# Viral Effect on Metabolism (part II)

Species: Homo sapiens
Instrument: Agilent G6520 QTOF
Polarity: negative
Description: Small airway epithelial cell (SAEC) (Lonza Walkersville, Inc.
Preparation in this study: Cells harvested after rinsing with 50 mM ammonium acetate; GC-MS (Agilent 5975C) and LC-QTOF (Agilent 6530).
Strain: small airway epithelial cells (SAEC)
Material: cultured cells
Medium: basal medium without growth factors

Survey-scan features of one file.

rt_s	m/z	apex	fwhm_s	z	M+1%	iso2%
10	221.030	1.4e3	6	-	-	-
11	235.045	1.5e3	9	-	-	-
16	280.985	3.2e3	55	-	-	-
16	265.026	1.2e3	15	-	-	-
19	196.994	1.3e3	11	-	-	-
23	286.045	1.3e3	12	-	-	-
27	195.041	1.2e3	17	-	-	-
28	312.988	1.3e3	19	-	-	-
30	132.999	1.8e3	8	-	-	-
30	289.073	1.4e3	50	-	-	-
32	289.077	1.2e3	10	-	-	-
33	263.101	1.2e3	6	-	-	-
37	235.044	1.2e3	20	-	-	-
38	137.028	3.1e3	5	-	-	-
38	269.248	2.9e3	13	-	-	-
38	882.997	2.8e3	5	-	-	-
38	727.991	2.0e3	4	-	-	-
38	336.327	1.8e3	9	-	-	-
38	267.232	1.6e3	8	-	-	-
38	297.152	1.4e3	25	-	-	-
38	1031.979	1.4e3	4	1	75	-
38	1148.210	1.3e3	5	-	-	-
38	344.989	1.3e3	18	-	-	-
38	123.010	1.2e3	5	-	-	-
38	367.355	1.2e3	15	-	-	-
38	896.011	1.2e3	6	-	-	-
38	448.263	1.1e3	37	-	-	-
39	196.995	1.5e3	33	-	-	-
40	291.099	1.5e3	16	-	-	-
40	447.272	1.3e3	57	-	-	-
46	365.264	1.6e3	15	-	-	-
47	605.997	1.3e3	55	-	-	-
48	318.147	1.3e3	33	-	-	-
49	195.043	1.2e3	12	-	-	-
49	261.125	1.2e3	34	-	-	-
50	248.052	2.2e3	47	-	-	-
51	325.024	3.2e3	12	-	-	-
54	176.985	1.1e3	13	-	-	-
56	344.993	1.4e3	14	-	-	-
57	265.027	1.4e3	26	-	-	-
58	330.984	2.5e3	15	-	-	-
58	183.007	1.6e3	47	-	-	-
61	480.969	1.4e3	61	-	-	-
61	354.854	1.2e3	45	-	-	-
62	255.027	2.7e3	39	-	-	-
62	327.015	1.9e3	63	-	-	-
63	334.143	1.4e3	33	-	-	-
63	257.048	1.3e3	18	-	-	-
63	414.255	1.2e3	8	-	-	-
64	430.975	1.8e3	61	-	-	-
64	291.098	1.5e3	7	-	-	-
64	196.999	1.3e3	21	-	-	-
65	263.101	1.5e3	31	-	-	-
66	265.030	1.2e3	12	-	-	-
67	312.987	1.4e3	19	-	-	-
67	116.072	1.2e3	29	-	-	-
68	174.957	1.4e3	25	-	-	-
68	134.974	1.4e3	38	-	-	-
69	365.261	1.6e3	4	-	-	-
69	276.049	1.2e3	64	-	-	-
75	894.945	1.3e3	48	-	-	-
75	480.973	1.2e3	6	-	-	-
76	325.184	3.9e3	8	-	-	-
76	337.234	3.6e3	29	-	-	-
76	336.326	2.9e3	3	-	-	-
76	269.248	2.9e3	4	-	-	-
76	279.233	2.5e3	4	-	-	-
76	867.002	2.5e3	3	-	-	-
76	137.028	2.1e3	3	-	-	-
76	1174.217	2.0e3	4	-	-	-
76	293.178	1.9e3	10	-	-	-
76	327.014	1.9e3	23	-	-	-
76	196.996	1.4e3	22	-	-	-
76	367.357	1.4e3	4	-	-	-
76	419.241	1.3e3	8	-	-	-
76	213.184	1.1e3	8	-	-	-
77	199.170	1.7e3	32	-	-	-
77	174.959	1.3e3	6	-	-	-
79	325.021	3.8e3	24	-	-	-
79	129.091	1.3e3	30	-	-	-
80	130.993	2.7e3	28	-	-	-
80	327.017	1.6e3	11	-	-	-
80	341.029	1.3e3	24	-	-	-
81	480.969	1.4e3	26	-	-	-
81	447.266	1.2e3	8	-	-	-
82	694.956	1.6e3	28	-	-	-
82	372.108	1.2e3	18	-	-	-
82	473.283	1.1e3	18	-	-	-
83	180.993	2.9e3	11	-	-	-
83	211.065	2.7e3	37	-	-	-
83	269.044	1.9e3	38	-	-	-
83	258.921	1.2e3	26	-	-	-
83	116.072	1.2e3	28	-	-	-
84	339.033	2.8e3	25	1	27	-
84	61.989	2.7e3	22	-	-	-
84	330.983	2.5e3	28	-	-	-
84	644.957	1.5e3	27	-	-	-
84	237.090	1.4e3	25	-	-	-
84	174.957	1.3e3	21	-	-	-
85	291.099	1.7e3	12	-	-	-
